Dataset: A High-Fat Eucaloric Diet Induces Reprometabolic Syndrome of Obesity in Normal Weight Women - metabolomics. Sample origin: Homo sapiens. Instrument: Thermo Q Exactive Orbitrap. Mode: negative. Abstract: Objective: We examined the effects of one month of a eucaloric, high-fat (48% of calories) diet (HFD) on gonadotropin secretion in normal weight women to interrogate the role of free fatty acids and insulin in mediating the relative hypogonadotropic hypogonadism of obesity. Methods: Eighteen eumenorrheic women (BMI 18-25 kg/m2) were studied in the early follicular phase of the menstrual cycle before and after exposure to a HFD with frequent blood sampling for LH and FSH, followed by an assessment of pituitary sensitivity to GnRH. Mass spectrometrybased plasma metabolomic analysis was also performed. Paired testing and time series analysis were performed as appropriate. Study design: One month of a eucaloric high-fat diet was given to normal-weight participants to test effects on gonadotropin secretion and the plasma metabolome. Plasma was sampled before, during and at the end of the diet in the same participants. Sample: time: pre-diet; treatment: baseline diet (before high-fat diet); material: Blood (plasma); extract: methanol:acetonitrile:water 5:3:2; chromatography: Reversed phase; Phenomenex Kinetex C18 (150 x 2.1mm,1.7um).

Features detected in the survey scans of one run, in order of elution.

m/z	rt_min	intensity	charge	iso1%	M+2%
341.174	2.27	2.1e5	-	-	-
545.265	2.27	1.2e5	-	-	-
617.483	2.27	1.2e5	-	-	-
267.197	2.27	7.5e4	-	-	-
844.607	2.27	6.1e4	-	-	-
528.256	2.27	5.2e4	-	-	-
168.077	2.27	4.5e4	-	-	-
104.024	2.28	2.9e5	-	-	-
93.044	2.28	7.3e4	-	-	-
174.086	2.28	5.3e4	-	-	-
349.239	2.28	4.9e4	-	-	-
311.014	2.28	4.2e4	-	-	-
431.318	2.28	1.6e5	1	36	-
363.255	2.28	8.3e4	-	-	-
170.072	2.28	6.2e4	-	-	-
199.062	2.28	4.9e4	-	-	-
233.155	2.29	4.0e5	-	-	-
429.302	2.30	1.2e5	-	-	-
343.171	2.30	8.1e4	-	-	-
531.249	2.30	7.5e4	-	-	-
226.110	2.30	6.8e4	-	-	-
407.281	2.30	5.3e4	-	-	-
647.206	2.30	5.2e4	-	-	-
313.239	2.30	2.5e5	-	-	-
433.103	2.30	1.1e5	-	-	-
387.098	2.30	1.0e5	-	-	-
510.263	2.30	5.6e4	-	-	-
166.040	2.31	2.8e5	-	-	-
149.008	2.31	1.7e5	-	-	-
278.116	2.31	6.7e4	-	-	-
131.060	2.31	5.2e4	-	-	-
199.081	2.31	4.7e4	-	-	-
752.560	2.31	4.6e4	-	-	-
200.173	2.31	4.8e4	-	-	-
297.244	2.32	3.7e5	1	20	-
854.587	2.32	3.9e4	-	-	-
493.284	2.33	5.6e4	-	-	-
439.256	2.33	5.5e4	-	-	-
392.284	2.33	4.8e4	-	-	-
365.265	2.34	2.0e5	1	20	-
